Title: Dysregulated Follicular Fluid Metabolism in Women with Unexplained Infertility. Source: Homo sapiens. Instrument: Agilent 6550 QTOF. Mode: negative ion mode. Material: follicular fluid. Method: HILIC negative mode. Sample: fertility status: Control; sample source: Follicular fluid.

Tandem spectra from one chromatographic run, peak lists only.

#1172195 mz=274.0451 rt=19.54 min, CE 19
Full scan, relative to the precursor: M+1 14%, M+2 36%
116.977 365
119.006 501
121.013 912
136.070 456
152.992 512
160.982 456
172.982 352
202.050 1000
229.993 515
248.150 601

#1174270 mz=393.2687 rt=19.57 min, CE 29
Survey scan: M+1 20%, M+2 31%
140.031 466
164.002 563
165.087 558
240.006 597
333.216 478
334.980 602
339.173 664
339.191 533
343.359 612
373.972 1000

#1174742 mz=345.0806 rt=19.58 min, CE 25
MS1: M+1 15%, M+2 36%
115.040 169
119.012 1000
120.015 124
214.976 107
237.035 102
238.011 168
245.088 292
253.009 110
280.977 105
306.995 147

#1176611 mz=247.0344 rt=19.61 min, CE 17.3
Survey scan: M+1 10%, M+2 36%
108.018 601
142.980 1000
147.005 310
147.024 145
175.026 702
178.987 451
220.039 333
235.983 819

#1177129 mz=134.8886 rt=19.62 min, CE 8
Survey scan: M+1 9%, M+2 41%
100.923 86
101.917 97
134.888 1000

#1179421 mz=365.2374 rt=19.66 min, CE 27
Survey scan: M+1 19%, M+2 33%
132.985 260
162.885 375
198.032 447
202.986 335
205.158 302
277.051 291
300.998 366
306.677 472
311.164 1000
347.982 262

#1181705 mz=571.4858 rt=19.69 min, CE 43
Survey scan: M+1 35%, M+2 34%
153.007 773
200.120 574
260.988 645
329.946 891
338.964 750
376.960 811
415.052 588
416.989 652
483.969 1000
528.076 523

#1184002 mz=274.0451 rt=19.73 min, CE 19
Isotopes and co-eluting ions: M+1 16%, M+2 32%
113.029 551
119.006 372
137.980 558
175.027 518
175.053 279
202.050 1000
203.046 278
207.000 352
230.046 369
254.976 461

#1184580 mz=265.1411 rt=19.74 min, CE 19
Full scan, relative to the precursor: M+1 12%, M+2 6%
101.069 53
118.024 45
137.014 47
143.035 68
158.031 22
201.048 58
207.005 36
244.973 74
246.961 24
265.140 1000

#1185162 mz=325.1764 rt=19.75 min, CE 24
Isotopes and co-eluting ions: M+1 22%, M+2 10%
132.986 64
183.007 542
184.003 116
184.014 100
184.995 52
238.044 829
239.023 48
239.051 210
256.056 53
325.176 1000

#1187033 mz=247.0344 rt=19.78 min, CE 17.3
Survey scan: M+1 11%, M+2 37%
112.037 556
112.995 720
176.994 519
178.984 935
200.982 770
206.160 1000

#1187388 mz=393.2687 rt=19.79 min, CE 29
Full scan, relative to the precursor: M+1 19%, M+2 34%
165.080 672
182.027 654
189.023 974
197.983 440
249.061 688
275.021 689
316.951 531
336.926 518
338.713 1000
339.194 521

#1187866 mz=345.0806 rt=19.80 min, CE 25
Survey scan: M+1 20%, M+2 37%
119.012 1000
206.991 171
224.029 226
238.009 229
245.088 397
253.028 311
254.028 183
276.008 182
284.978 228
345.081 440

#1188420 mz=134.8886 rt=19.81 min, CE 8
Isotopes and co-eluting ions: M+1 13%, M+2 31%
100.918 154
107.032 47
109.023 103
134.891 1000

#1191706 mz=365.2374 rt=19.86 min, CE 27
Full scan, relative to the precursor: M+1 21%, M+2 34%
100.931 462
199.131 601
200.032 466
215.016 577
221.000 681
251.016 490
278.039 500
278.984 1000
280.055 612
311.157 626

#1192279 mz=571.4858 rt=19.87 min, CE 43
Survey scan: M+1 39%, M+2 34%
145.045 843
146.021 714
162.010 565
188.081 600
218.080 573
332.958 930
397.951 600
413.981 646
503.283 1000
528.037 706

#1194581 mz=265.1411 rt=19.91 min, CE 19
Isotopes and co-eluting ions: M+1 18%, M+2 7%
108.982 44
109.948 52
110.006 47
134.873 34
164.011 43
198.974 48
216.981 36
226.992 26
237.199 93
265.142 1000

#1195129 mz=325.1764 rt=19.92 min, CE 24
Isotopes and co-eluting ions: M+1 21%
119.045 55
183.007 534
184.014 154
197.021 79
209.044 50
238.043 830
239.044 147
253.014 69
270.075 63
325.175 1000

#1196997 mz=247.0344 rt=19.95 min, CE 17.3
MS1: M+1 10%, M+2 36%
146.036 318
175.021 1000

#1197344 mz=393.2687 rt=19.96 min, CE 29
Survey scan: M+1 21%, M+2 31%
114.984 840
218.003 923
235.971 856
286.259 692
303.036 686
315.960 784
325.005 644
327.011 1000
343.012 673
352.172 729

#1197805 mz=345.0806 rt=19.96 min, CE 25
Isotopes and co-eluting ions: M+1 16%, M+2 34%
115.048 226
119.011 1000
161.007 356
212.065 196
225.036 264
239.985 289
242.944 245
245.087 867
303.108 245
345.079 521

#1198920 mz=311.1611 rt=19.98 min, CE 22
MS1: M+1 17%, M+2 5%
119.024 44
119.045 61
134.081 52
183.007 744
184.015 195
184.996 73
195.994 42
215.003 47
240.973 43
311.159 1000

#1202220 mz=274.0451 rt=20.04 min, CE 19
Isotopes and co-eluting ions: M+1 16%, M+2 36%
128.988 673
174.045 812
175.055 420
202.050 1000
214.975 582
216.988 718
226.020 626
243.993 406
255.002 580
256.854 306

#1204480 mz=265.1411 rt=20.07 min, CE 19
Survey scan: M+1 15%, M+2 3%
109.966 35
176.078 38
178.995 47
190.035 54
198.983 37
199.081 38
219.973 42
226.978 72
248.979 44
265.140 1000

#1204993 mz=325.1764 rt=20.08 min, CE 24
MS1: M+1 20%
118.018 35
119.046 44
183.007 504
184.014 115
185.006 41
238.044 556
239.047 99
241.043 32
299.151 30
325.176 1000

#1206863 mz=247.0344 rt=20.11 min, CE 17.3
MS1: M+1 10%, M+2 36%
132.991 838
133.033 319
175.035 1000
185.113 591
205.031 467
229.018 194

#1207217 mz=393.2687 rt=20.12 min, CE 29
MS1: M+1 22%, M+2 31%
111.002 493
111.013 524
112.984 591
116.994 1000
155.078 557
166.990 689
283.246 620
294.986 634
302.057 560
334.975 625

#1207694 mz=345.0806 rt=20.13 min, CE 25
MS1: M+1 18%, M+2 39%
118.031 144
119.013 1000
145.043 160
168.985 169
209.025 183
245.052 141
245.087 308
264.975 200
306.976 166
345.081 508

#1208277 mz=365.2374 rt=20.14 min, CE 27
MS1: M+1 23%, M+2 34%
108.987 851
138.966 391
164.000 370
217.998 1000
240.985 372
268.945 396
277.057 388
278.961 360
297.053 568
309.177 449

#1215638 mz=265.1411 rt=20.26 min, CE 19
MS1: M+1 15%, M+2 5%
115.047 79
135.041 109
136.994 68
140.007 53
158.033 52
172.017 76
196.033 35
200.987 62
244.974 47
265.139 1000

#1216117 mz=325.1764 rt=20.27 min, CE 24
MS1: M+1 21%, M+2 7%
119.042 102
183.006 546
184.011 138
198.984 47
210.046 34
238.013 68
238.045 614
239.043 58
306.984 34
325.176 1000

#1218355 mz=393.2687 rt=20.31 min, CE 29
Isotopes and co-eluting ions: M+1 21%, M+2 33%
118.024 270
167.000 269
258.087 243
295.942 374
307.971 396
338.180 311
339.134 327
339.192 1000
352.943 246
373.991 352

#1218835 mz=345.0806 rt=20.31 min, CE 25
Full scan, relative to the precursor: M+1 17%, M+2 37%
119.013 1000
120.011 194
121.009 207
127.034 201
146.006 177
154.875 199
245.089 211
248.964 296
253.033 240
345.078 339

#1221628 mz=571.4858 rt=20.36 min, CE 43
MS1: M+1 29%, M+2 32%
118.006 1000
119.014 756
130.990 709
211.999 610
290.009 611
322.008 779
345.936 891
350.977 755
352.969 728
528.185 588

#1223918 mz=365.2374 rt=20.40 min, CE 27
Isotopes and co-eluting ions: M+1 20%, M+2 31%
128.012 281
130.031 395
175.031 423
234.056 283
285.992 317
286.037 323
309.157 297
311.161 1000
348.022 313
348.932 312

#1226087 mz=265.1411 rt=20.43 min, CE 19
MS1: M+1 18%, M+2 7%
111.039 49
119.006 33
120.031 37
135.025 40
138.027 35
150.018 44
150.992 65
162.018 35
192.983 39
265.141 1000

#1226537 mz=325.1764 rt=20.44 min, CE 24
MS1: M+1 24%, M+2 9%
119.043 37
130.989 49
169.996 41
183.006 458
184.013 95
197.022 49
238.012 82
238.046 389
239.049 65
325.175 1000

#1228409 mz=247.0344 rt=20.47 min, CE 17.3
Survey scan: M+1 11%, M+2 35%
110.668 275
115.994 1000
177.060 87
220.065 393

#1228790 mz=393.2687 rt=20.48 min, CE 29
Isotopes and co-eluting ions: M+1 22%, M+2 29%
108.964 425
119.005 398
180.976 793
231.014 409
270.951 581
280.967 543
290.981 566
295.218 441
314.971 497
339.192 1000

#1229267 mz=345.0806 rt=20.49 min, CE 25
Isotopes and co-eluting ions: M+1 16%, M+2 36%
118.025 157
119.014 1000
180.018 124
225.987 138
245.093 438
248.966 219
276.953 137
282.087 129
306.972 127
345.081 265

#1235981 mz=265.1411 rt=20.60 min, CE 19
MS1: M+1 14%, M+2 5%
108.986 55
115.036 41
115.985 41
134.023 70
154.027 35
161.002 48
199.987 45
216.982 96
249.039 50
265.141 1000

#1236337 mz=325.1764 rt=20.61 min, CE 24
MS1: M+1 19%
105.074 45
183.006 421
184.013 187
185.000 63
196.966 25
197.024 46
238.044 379
239.048 103
252.984 35
325.176 1000

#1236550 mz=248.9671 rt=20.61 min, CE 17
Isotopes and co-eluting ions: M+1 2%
101.034 50
108.016 6
135.000 15
164.037 11
169.959 14
178.983 8
248.966 1000

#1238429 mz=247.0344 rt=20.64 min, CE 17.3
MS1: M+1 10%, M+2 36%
128.029 153
130.035 521
166.060 295
175.042 1000
178.005 361
203.071 370
210.971 582
228.981 143

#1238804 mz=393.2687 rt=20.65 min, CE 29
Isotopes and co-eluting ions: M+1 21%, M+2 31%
113.069 988
192.988 892
222.962 798
230.985 904
236.942 862
254.211 765
259.993 672
339.190 1000
353.945 862
354.977 692

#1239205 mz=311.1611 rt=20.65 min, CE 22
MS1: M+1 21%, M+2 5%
119.043 29
140.968 30
145.875 23
183.006 502
184.011 63
186.950 28
197.024 45
199.014 27
248.188 23
311.160 1000

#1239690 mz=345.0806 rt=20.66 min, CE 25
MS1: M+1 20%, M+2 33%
108.987 257
119.013 1000
132.986 217
168.985 189
211.989 271
248.967 591
270.977 170
278.982 184
299.019 193
345.079 186

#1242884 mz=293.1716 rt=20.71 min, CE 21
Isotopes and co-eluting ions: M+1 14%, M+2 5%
128.992 83
197.024 57
204.966 76
216.982 62
220.142 132
221.145 86
246.994 78
254.982 93
272.992 96
293.170 1000

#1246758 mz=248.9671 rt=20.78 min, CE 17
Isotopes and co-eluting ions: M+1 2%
142.909 13
143.004 14
164.975 26
166.985 16
175.016 31
182.983 17
189.012 17
210.976 24
248.966 1000

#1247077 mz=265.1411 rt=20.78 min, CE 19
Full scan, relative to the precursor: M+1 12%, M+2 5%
108.004 37
108.982 45
123.891 48
154.976 28
197.987 50
219.993 41
220.982 69
224.978 61
226.937 48
265.139 1000

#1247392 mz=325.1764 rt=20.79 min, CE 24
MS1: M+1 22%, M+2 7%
108.984 40
170.000 66
183.007 733
184.004 52
185.004 44
209.042 43
238.003 36
238.045 198
239.047 50
325.176 1000

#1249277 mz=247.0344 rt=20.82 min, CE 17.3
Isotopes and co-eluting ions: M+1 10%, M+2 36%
108.987 1000
125.134 171
132.981 545
154.988 159
175.035 959
176.980 455
186.960 411
189.967 638
192.983 437
210.976 328

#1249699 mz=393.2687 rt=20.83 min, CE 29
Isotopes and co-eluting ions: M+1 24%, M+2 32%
108.989 636
122.026 484
154.985 659
159.001 498
314.979 648
339.193 1000
348.132 635
356.958 529
374.982 521
376.953 496

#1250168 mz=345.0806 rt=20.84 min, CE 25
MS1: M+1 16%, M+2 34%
108.986 200
111.996 651
115.048 701
119.013 1000
120.012 213
248.960 409
278.010 242
284.989 236
306.971 247
345.085 233

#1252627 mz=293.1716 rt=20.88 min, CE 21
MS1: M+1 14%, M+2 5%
108.990 99
119.012 72
179.008 77
183.012 103
184.017 93
188.975 83
198.993 78
220.142 93
221.148 89
293.171 1000

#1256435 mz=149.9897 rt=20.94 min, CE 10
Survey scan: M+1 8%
102.993 1000
109.022 676
149.992 917

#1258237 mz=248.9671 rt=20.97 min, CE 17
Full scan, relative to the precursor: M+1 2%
127.074 13
141.063 11
177.072 19
210.980 10
248.967 1000

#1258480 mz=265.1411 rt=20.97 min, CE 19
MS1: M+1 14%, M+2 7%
130.989 24
156.986 29
184.994 28
192.944 68
204.962 25
221.980 53
222.012 28
228.986 33
245.977 23
265.141 1000

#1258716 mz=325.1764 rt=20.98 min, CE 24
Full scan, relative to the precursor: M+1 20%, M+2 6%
119.045 51
182.972 53
183.007 556
184.012 77
185.012 56
197.025 40
198.032 54
238.044 177
265.139 39
325.176 1000

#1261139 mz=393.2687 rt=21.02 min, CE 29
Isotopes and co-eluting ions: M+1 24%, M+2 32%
136.998 199
180.986 189
183.002 265
254.970 213
306.970 205
316.970 196
334.965 190
339.143 182
339.192 1000
374.975 206

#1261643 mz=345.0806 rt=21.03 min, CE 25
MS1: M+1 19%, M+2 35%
118.025 115
119.013 388
138.991 73
152.994 105
174.000 105
227.997 120
245.093 78
248.966 1000
287.009 105
328.031 78

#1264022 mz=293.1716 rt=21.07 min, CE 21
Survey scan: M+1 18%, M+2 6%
172.048 77
183.004 272
186.996 65
205.999 48
220.137 81
221.150 65
224.994 50
226.992 48
234.969 89
293.171 1000

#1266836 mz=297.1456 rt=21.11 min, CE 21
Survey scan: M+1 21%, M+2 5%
104.989 57
108.042 46
115.033 60
172.963 60
183.005 644
184.015 291
225.961 62
239.065 50
278.979 52
297.145 1000

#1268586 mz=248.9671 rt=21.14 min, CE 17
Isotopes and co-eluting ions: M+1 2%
248.967 1000
249.049 14
249.071 9

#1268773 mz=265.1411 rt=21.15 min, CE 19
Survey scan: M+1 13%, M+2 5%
130.985 24
137.998 17
177.049 20
190.990 16
202.006 15
216.983 8
224.989 20
265.141 1000

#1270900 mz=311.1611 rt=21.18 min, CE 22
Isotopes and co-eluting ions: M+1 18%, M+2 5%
155.987 27
183.007 480
184.010 129
184.039 22
185.004 25
185.018 20
197.004 22
198.024 28
211.041 25
311.161 1000

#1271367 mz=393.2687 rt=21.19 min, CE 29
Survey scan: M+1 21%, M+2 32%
110.895 112
118.987 152
183.011 164
266.981 160
268.979 145
277.005 120
283.223 117
314.971 119
339.193 1000
355.989 120

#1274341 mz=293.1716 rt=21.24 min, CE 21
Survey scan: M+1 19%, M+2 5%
160.971 86
183.006 329
184.015 70
193.085 60
216.064 62
220.138 119
221.152 59
236.084 54
274.001 52
293.172 1000

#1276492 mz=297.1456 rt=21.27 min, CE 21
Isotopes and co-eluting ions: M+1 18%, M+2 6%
161.975 31
169.993 36
183.007 537
184.013 214
184.997 40
198.032 55
234.184 33
254.037 30
284.027 34
297.145 1000

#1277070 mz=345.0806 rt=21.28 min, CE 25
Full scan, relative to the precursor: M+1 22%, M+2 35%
114.008 53
119.013 355
245.062 85
245.091 124
248.966 1000
253.001 71
257.881 55
258.038 95
291.098 58
296.981 54

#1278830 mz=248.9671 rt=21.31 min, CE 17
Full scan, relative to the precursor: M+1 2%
191.988 16
248.967 1000

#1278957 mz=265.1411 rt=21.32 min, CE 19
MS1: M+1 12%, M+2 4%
143.985 30
165.020 23
177.035 19
185.080 50
207.060 27
207.080 19
230.099 23
239.985 19
247.986 26
265.141 1000

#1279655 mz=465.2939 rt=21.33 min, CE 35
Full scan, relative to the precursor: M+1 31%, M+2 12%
108.989 92
116.990 77
180.969 68
183.010 57
197.983 54
264.985 48
298.953 67
323.162 50
337.175 115
465.297 1000

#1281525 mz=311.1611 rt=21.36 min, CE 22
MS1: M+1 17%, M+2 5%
119.045 46
167.142 23
168.013 23
183.007 469
184.014 231
185.004 50
197.021 40
212.001 31
274.997 31
311.161 1000

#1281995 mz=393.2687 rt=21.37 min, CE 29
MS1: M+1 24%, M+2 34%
123.979 142
183.007 97
184.015 98
227.193 101
337.195 153
338.179 68
338.199 88
339.133 79
339.193 1000
376.981 78

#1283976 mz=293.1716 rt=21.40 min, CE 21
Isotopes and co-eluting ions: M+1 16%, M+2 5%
108.986 13
128.989 21
161.112 34
164.993 40
176.995 20
183.002 106
221.151 28
225.025 20
254.985 22
293.172 1000

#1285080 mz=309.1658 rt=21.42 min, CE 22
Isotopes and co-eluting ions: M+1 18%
122.973 81
170.002 44
183.007 1000
184.012 231
197.022 66
309.168 925

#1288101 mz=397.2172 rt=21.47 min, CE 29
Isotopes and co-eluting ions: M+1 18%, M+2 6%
108.986 80
122.972 122
183.006 232
184.014 75
325.173 137
339.191 782
340.196 161
341.196 55
378.976 60
397.217 1000

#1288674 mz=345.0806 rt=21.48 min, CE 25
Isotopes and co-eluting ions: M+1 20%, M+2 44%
119.013 510
130.987 94
154.984 106
194.976 91
204.979 138
226.988 86
245.089 163
248.966 1000
253.033 76
257.916 81

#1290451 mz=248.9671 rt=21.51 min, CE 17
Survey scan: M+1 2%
111.079 9
137.995 8
140.988 7
164.006 9
189.986 13
191.997 18
217.976 15
218.986 16
233.003 10
248.967 1000

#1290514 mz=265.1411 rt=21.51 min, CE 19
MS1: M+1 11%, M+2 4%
102.998 9
109.966 14
120.899 12
124.974 10
127.962 21
137.048 13
176.056 6
182.978 19
188.984 15
265.141 1000

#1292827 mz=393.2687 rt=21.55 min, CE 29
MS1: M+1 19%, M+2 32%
163.013 44
183.007 50
210.000 53
227.981 43
314.982 50
316.978 72
337.195 51
338.206 45
339.192 1000
354.994 44

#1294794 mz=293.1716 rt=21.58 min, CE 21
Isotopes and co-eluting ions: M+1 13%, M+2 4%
127.168 30
178.987 37
183.007 65
193.133 31
212.040 35
223.156 64
236.099 36
256.987 32
266.980 68
293.172 1000

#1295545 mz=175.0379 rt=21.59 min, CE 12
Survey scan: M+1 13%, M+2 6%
101.003 87
101.974 28
107.985 55
116.998 92
119.010 163
130.979 36
132.991 76
146.027 46
156.980 48
175.036 1000

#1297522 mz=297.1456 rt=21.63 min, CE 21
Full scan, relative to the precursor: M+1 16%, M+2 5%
119.046 64
155.984 43
183.006 618
183.987 33
184.010 88
185.004 26
198.028 40
249.946 32
297.146 1000

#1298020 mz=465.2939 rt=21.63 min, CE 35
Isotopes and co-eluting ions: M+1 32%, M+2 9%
112.981 37
207.000 52
228.986 36
253.026 37
295.979 36
337.186 42
338.186 40
359.989 52
428.964 48
465.292 1000

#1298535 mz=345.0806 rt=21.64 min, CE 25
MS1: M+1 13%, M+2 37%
107.035 199
111.994 257
118.992 174
119.010 898
136.030 183
218.996 145
225.145 163
245.093 345
248.965 1000
253.030 146

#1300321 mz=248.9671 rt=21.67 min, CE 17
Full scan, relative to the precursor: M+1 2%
170.983 16
182.984 23
186.941 6
210.981 9
231.040 10
248.967 1000

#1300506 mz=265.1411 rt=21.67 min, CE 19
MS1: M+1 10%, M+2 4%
171.015 51
178.047 23
179.041 12
187.041 20
220.975 15
245.000 16
265.140 1000

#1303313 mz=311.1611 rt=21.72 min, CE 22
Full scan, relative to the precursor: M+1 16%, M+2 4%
183.007 497
184.012 95
184.995 32
311.160 1000

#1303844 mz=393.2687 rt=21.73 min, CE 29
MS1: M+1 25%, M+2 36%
120.955 90
122.971 222
165.971 138
183.006 151
184.011 97
185.007 98
218.981 102
339.129 130
339.192 1000
373.976 97

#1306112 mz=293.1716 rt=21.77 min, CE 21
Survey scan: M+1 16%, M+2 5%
112.977 61
115.044 62
119.046 73
183.006 780
184.016 211
186.014 78
236.098 59
248.062 60
248.990 102
293.172 1000

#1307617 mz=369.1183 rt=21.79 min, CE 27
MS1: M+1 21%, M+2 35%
183.006 316
184.010 62
297.143 52
311.117 113
311.160 1000
312.164 144
313.156 50

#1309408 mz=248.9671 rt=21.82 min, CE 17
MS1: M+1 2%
112.980 16
113.017 11
171.028 7
172.991 6
217.980 8
248.966 1000

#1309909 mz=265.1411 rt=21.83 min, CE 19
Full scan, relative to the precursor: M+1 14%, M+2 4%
118.981 27
122.047 18
178.982 27
193.990 26
207.080 25
209.057 17
218.981 29
226.977 17
232.922 31
265.139 1000

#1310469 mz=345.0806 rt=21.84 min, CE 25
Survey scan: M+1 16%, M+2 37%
100.995 95
119.012 170
161.987 118
203.002 100
245.092 140
248.966 1000
257.925 97
285.978 62
293.117 59
345.083 59

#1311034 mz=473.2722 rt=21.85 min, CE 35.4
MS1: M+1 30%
126.901 22
161.015 24
168.067 23
205.155 175
265.141 23
267.108 27
339.189 22
457.239 105
458.248 20
473.271 1000

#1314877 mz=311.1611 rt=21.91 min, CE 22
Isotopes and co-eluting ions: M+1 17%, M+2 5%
171.004 24
183.006 570
184.012 171
185.004 44
185.014 29
311.162 1000

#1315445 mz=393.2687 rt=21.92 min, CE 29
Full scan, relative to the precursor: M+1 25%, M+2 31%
110.017 54
119.007 58
125.017 48
126.902 82
226.051 51
268.976 51
288.983 51
294.959 50
337.178 100
339.189 1000

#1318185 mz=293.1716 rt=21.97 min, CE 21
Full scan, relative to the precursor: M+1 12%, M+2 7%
102.993 52
119.019 85
132.985 57
142.992 67
183.006 730
184.015 213
189.014 86
220.143 57
236.096 102
293.173 1000
